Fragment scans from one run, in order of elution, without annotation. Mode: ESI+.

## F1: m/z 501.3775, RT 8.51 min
strong (>30%): 501.3770
weak (<5%): 80.9503 121.1010 181.0859

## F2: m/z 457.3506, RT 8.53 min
strong (>30%): 457.3499
medium (5-30%): 80.9481 343.2189
weak (<5%): 97.1039 137.0607 177.0487

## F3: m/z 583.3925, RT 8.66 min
strong (>30%): 583.3948
medium (5-30%): 581.3657

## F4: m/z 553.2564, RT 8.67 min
strong (>30%): 550.6302 551.6339 553.2571
medium (5-30%): 419.1861
weak (<5%): 193.1180 551.3433

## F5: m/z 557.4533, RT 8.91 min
strong (>30%): 301.2123
medium (5-30%): 302.2157
weak (<5%): 303.2186

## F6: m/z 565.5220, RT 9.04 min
strong (>30%): 339.2507
medium (5-30%): 247.1680 340.2549 563.4300
weak (<5%): 282.2819 310.3109

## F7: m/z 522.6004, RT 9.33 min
strong (>30%): 522.5977
weak (<5%): 239.1321 317.2539

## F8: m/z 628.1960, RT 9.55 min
strong (>30%): 223.0649 285.0102 299.0642 355.0707 356.0722
medium (5-30%): 224.0644 225.0476 266.9997 281.0519 286.0114 300.0647 357.0694 359.0308 371.1035

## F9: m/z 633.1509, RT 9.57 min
strong (>30%): 633.1516
medium (5-30%): 287.0117 299.0624 301.0610 329.1535 355.0701 357.0707
weak (<5%): 197.0817 225.0625 285.0117 300.0639 356.0790 358.0704 631.4633

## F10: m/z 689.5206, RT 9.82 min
strong (>30%): 689.5174
weak (<5%): 123.0388 137.0970

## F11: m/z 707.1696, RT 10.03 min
strong (>30%): 707.1696
medium (5-30%): 223.0621 355.0730 356.0732 357.0687 358.0687 373.1033
weak (<5%): 225.0556 297.0833 299.0653 301.0585 359.0325 361.0320 431.0968

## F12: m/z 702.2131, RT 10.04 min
strong (>30%): 223.0650 299.0620 355.0718 356.0714 359.0307
medium (5-30%): 225.0427 267.0010 281.0509 285.0104 341.0201 357.0683 371.1013 429.0878 430.0887

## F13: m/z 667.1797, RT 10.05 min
strong (>30%): 149.0461 225.0439 341.0201 355.0719 359.0284 360.0314 429.0936
medium (5-30%): 207.0329 221.0860 267.0001 285.0098 299.0616 361.0296 418.9971

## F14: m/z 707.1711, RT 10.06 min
strong (>30%): 707.1710
medium (5-30%): 223.0659 299.0617 355.0717 356.0707 357.0673 359.0311
weak (<5%): 224.0651 225.0621 281.0509 300.0616 301.0605 343.0194 371.1046

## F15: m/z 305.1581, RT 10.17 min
strong (>30%): 305.1580
medium (5-30%): 80.9487 184.8925 249.1094
weak (<5%): 91.0554

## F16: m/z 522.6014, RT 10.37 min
strong (>30%): 522.5984
medium (5-30%): 190.9047 270.3106 295.1124
weak (<5%): 123.0390 124.0865 237.1151 461.4283

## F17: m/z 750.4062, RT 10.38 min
strong (>30%): 709.3824 710.3816 711.3798
medium (5-30%): 80.9487 123.0425 255.1218 269.1312 284.8139 712.3869
weak (<5%): 179.1036 195.0985

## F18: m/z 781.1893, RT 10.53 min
strong (>30%): 781.1890
medium (5-30%): 223.0645 285.0105 299.0622 355.0719 356.0714 357.0685 361.0266 373.0998 431.0860
weak (<5%): 281.0522 341.0219 359.0316 360.0270

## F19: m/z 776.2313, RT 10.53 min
strong (>30%): 299.0629 355.0710 356.0715
medium (5-30%): 223.0644 225.0445 267.0014 281.0529 285.0087 300.0636 341.0192 357.0697 359.0280 371.1008 429.0919

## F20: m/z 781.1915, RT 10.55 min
strong (>30%): 781.1872
medium (5-30%): 123.0440 137.0572 223.0633 281.0532 283.0505 299.0777 301.0632 355.0683 356.0703 357.0708 359.0343 360.0305 371.1032

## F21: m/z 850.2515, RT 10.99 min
strong (>30%): 355.0705
medium (5-30%): 223.0647 281.0523 285.0105 299.0634 341.0172 356.0732 357.0690 359.0297 360.0289 371.1025 372.0996 429.0896 445.1180

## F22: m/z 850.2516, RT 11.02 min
strong (>30%): 299.0629 355.0710 371.1028
medium (5-30%): 149.0449 223.0650 281.0522 297.0837 341.0210 356.0722 357.0657 359.0268 372.1031 429.0899 430.0876

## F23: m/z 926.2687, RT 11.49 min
strong (>30%): 355.0701 356.0713 371.1016
medium (5-30%): 223.0642 285.0097 299.0623 341.0175 357.0684 359.0312 372.1010 373.0992 429.0909 430.0867 445.1168

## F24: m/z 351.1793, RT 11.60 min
strong (>30%): 349.1863
medium (5-30%): 123.0411 165.0500 209.0830 221.1167 223.0959 265.1067 293.1385 295.1149 351.1820

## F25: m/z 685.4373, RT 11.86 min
strong (>30%): 685.4368

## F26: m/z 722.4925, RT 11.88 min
strong (>30%): 551.3297 607.3909 685.4379
medium (5-30%): 439.2065 495.2682 496.2709 552.3318 608.3964 663.4536 664.4576 686.4426
weak (<5%): 553.3392

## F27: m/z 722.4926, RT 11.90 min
strong (>30%): 551.3294 685.4370
medium (5-30%): 123.0417 439.2114 495.2667 496.2688 552.3325 607.3931 608.3921 663.4518 664.4621 686.4433
weak (<5%): 497.2659 609.4022

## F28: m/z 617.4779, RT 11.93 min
strong (>30%): 559.5175 560.5207
medium (5-30%): 123.0426 137.0592 197.0845 477.9895 540.0085 558.0148 615.5800
weak (<5%): 209.0764 237.1085 325.1649 393.9724 455.9796

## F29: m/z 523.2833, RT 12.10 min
strong (>30%): 137.0563 179.0662 181.0833 191.0661 193.0822 197.0786 209.0788 233.1149 237.1085 279.1224 357.1513 391.2106 409.2098 521.3206

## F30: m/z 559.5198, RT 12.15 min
strong (>30%): 559.5180
medium (5-30%): 123.0425 197.0772
weak (<5%): 80.9479 137.0576 181.0850 223.0974 237.1151 255.1175 295.1555 297.1525 309.1660 557.3297 557.4061

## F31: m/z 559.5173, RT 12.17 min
strong (>30%): 559.5183
medium (5-30%): 181.0835
weak (<5%): 123.0407 151.0387 183.0665 195.1011 197.0772 209.0775 223.0946 267.1215 313.1609 329.1633 427.2383 557.4890

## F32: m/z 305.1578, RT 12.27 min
strong (>30%): 305.1577
medium (5-30%): 80.9472 303.1424
weak (<5%): 95.0848 132.9869 249.1094

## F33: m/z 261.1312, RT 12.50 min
strong (>30%): 261.1303
medium (5-30%): 82.9468 161.0961 220.1788
weak (<5%): 133.0667 146.0732

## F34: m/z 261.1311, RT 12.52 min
strong (>30%): 261.1302
medium (5-30%): 161.0938 164.1075 220.1699 259.1138
weak (<5%): 149.0596 189.0899

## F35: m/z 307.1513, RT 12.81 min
strong (>30%): 305.1577
medium (5-30%): 80.9482 247.0950 249.1112 307.1517
weak (<5%): 251.0916

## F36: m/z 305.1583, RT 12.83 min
strong (>30%): 305.1582
medium (5-30%): 80.9485 249.1097 303.1407

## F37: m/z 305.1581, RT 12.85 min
strong (>30%): 305.1564
medium (5-30%): 80.9485 303.1421
weak (<5%): 247.0897

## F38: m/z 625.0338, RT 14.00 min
strong (>30%): 622.0283
medium (5-30%): 540.0062 623.0320
weak (<5%): 393.9710 455.9872 475.9935 477.9899 558.0166

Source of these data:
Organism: Homo sapiens
Mass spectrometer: maXis
Preparation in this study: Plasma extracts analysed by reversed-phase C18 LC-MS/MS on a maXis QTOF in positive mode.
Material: blood plasma
Method: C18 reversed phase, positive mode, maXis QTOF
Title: ONR - Human-Plasma - QTOF
Accession: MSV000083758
